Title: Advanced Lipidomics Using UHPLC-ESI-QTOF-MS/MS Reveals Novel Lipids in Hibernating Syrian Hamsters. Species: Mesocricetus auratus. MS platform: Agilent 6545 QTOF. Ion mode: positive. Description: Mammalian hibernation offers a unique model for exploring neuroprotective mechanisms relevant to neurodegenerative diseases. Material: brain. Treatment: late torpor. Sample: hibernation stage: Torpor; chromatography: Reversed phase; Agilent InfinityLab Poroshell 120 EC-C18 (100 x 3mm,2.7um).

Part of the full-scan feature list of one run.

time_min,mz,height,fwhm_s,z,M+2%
16.38,116.144,6.3e3,383,-,-
16.62,138.128,6.7e3,384,-,-
16.79,125.107,3.2e4,501,-,-
16.82,198.185,3.8e3,388,-,-
16.92,949.891,2.1e4,10,1,21
16.92,908.864,7.3e3,9,1,21
16.96,156.138,8.0e3,408,-,-
17.02,170.154,1.5e4,389,-,-
17.19,105.029,4.5e3,350,-,-
17.21,130.159,9.6e3,425,-,-
17.92,304.300,1.2e4,465,-,-
17.96,241.003,1.4e4,351,-,-
17.96,268.999,1.0e4,318,-,-
17.99,102.128,8.5e4,371,1,-
18.04,164.921,6.7e3,6,-,-
18.04,106.905,4.5e3,7,-,-
18.04,108.904,4.2e3,8,-,-
